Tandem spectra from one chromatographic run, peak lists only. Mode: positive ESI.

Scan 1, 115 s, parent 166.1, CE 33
strong (>30%): 120.1
weak (<5%): 149.1

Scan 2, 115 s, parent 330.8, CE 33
strong (>30%): 166.0
medium (5-30%): 119.9

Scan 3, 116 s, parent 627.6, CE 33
strong (>30%): 219.2 544.4 570.4
medium (5-30%): 188.1 220.2 391.4 465.3 545.5 571.6 584.5 585.5 596.5
weak (<5%): 609.4

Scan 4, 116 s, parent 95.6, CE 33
strong (>30%): 94.9 95.9

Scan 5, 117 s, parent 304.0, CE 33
strong (>30%): 286.9
medium (5-30%): 142.0 199.0 286.3

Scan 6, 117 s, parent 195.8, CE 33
strong (>30%): 163.8
medium (5-30%): 162.9 177.1 178.1
weak (<5%): 179.1 181.8

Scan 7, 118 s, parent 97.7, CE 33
strong (>30%): 97.9
weak (<5%): 54.9 68.9

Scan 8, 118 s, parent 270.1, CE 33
strong (>30%): 252.9
medium (5-30%): 251.3

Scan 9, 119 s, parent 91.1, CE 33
strong (>30%): 90.9
weak (<5%): 61.9

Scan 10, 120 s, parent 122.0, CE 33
strong (>30%): 105.1
medium (5-30%): 121.9

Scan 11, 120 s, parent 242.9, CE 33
strong (>30%): 122.0
medium (5-30%): 105.0
weak (<5%): 211.1

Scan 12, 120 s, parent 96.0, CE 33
strong (>30%): 96.1
medium (5-30%): 66.8

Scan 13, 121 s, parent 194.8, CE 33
strong (>30%): 121.9 161.9 163.0 177.0
medium (5-30%): 105.0 133.2 135.0 148.0 152.9 167.1 176.1
weak (<5%): 88.9 101.9 134.1 138.1 139.1 149.0 166.2 178.0 179.7

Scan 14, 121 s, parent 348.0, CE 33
strong (>30%): 169.0
medium (5-30%): 180.1 312.9 331.0
weak (<5%): 125.0 330.3

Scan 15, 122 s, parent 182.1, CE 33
strong (>30%): 133.0 134.1 135.0 164.1
medium (5-30%): 83.9 122.0 123.1 136.1 149.0 150.0 151.2 154.2 163.2 164.9
weak (<5%): 80.9 90.9 104.9 161.9 182.1

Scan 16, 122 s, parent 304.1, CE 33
strong (>30%): 287.0
medium (5-30%): 122.0 199.1 286.3
weak (<5%): 285.4

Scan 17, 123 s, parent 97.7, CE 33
strong (>30%): 97.9
weak (<5%): 69.0

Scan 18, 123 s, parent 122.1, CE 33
strong (>30%): 105.0
medium (5-30%): 121.9

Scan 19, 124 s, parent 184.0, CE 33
strong (>30%): 166.9
medium (5-30%): 123.9
weak (<5%): 165.2

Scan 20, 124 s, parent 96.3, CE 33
strong (>30%): 95.9
weak (<5%): 68.0

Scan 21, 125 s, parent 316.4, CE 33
strong (>30%): 216.1
medium (5-30%): 176.1 217.1
weak (<5%): 159.0 184.3 260.2

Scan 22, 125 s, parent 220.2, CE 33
strong (>30%): 89.9 202.0
medium (5-30%): 184.1
weak (<5%): 116.0 174.0 203.1

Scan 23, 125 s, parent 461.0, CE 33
strong (>30%): 242.1

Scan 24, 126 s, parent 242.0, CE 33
strong (>30%): 111.9 153.0 224.1
medium (5-30%): 225.1
weak (<5%): 223.2

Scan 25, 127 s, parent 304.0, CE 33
strong (>30%): 286.8
medium (5-30%): 199.0 286.2
weak (<5%): 285.1

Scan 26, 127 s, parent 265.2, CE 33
strong (>30%): 177.1 248.1
medium (5-30%): 114.0 115.0 152.0 206.2 249.2
weak (<5%): 89.0 178.1 238.9

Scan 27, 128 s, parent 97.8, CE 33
strong (>30%): 97.9
weak (<5%): 54.9 68.9 69.9

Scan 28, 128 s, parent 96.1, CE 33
strong (>30%): 94.9 95.9

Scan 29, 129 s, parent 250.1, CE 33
strong (>30%): 83.9

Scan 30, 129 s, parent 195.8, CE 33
strong (>30%): 164.0
medium (5-30%): 163.2 177.0 178.0 181.7
weak (<5%): 179.0

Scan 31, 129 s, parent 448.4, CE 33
strong (>30%): 259.1 284.1 301.3 319.2 406.2 430.3
medium (5-30%): 260.2 277.2 285.2 302.2 320.2 388.4 407.3 413.2 431.3
weak (<5%): 385.2 402.3 432.4

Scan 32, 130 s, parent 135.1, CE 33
strong (>30%): 89.1
medium (5-30%): 134.9

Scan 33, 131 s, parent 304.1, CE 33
strong (>30%): 287.0
medium (5-30%): 199.1 285.4 286.3

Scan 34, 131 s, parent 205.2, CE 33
strong (>30%): 186.2 187.1
medium (5-30%): 149.0 169.2 169.9 188.0
weak (<5%): 174.1

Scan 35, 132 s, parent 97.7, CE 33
strong (>30%): 97.9
weak (<5%): 68.8 69.9

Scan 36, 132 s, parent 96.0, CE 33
strong (>30%): 94.9 95.8

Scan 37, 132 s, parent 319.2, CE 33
strong (>30%): 277.2 284.2 302.2
medium (5-30%): 278.2 285.2 301.4 303.1

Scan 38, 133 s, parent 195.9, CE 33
strong (>30%): 164.0
medium (5-30%): 163.1 178.0
weak (<5%): 177.0 179.1 182.0

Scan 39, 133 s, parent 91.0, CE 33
strong (>30%): 90.8
weak (<5%): 61.8 62.9 72.0 73.0

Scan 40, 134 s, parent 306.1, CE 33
strong (>30%): 129.9 202.0 220.1 243.2 288.1
medium (5-30%): 174.0 215.1 287.4 289.2
weak (<5%): 131.0 221.1

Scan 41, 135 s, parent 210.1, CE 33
strong (>30%): 192.0 193.1
medium (5-30%): 191.0

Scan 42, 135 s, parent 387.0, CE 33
strong (>30%): 174.1 190.0 351.4 352.1
medium (5-30%): 161.1 210.2 224.2 251.3 256.0 308.3 368.2 369.3 370.3
weak (<5%): 130.1 144.0 175.1 192.8 257.3 265.0 287.3 299.0 340.6 350.2 378.4

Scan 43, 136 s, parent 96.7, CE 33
strong (>30%): 96.8
weak (<5%): 54.9 69.0 78.9

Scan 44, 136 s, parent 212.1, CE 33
strong (>30%): 193.1 194.1
medium (5-30%): 192.0 195.0

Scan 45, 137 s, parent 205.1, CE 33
strong (>30%): 188.0

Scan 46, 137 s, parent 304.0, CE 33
strong (>30%): 286.9
medium (5-30%): 199.1 258.1 286.3
weak (<5%): 285.5

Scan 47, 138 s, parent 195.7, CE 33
strong (>30%): 163.9
medium (5-30%): 162.9 177.1 178.0
weak (<5%): 181.5

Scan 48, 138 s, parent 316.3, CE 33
strong (>30%): 101.9
medium (5-30%): 123.0 184.1
weak (<5%): 103.0 128.0 255.0

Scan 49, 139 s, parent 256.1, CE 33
strong (>30%): 239.2
weak (<5%): 237.2 238.4

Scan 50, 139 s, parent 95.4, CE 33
strong (>30%): 94.9 95.9

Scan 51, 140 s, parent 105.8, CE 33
strong (>30%): 106.0
medium (5-30%): 87.9
weak (<5%): 73.0 86.8 88.9

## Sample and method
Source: Nicotiana tabacum
Sample: material: leaf; method: LC-MS positive ion mode, Thermo LTQ; strain: White Burley
Study: M-CMV infected Nicotiana tabacum
Accession: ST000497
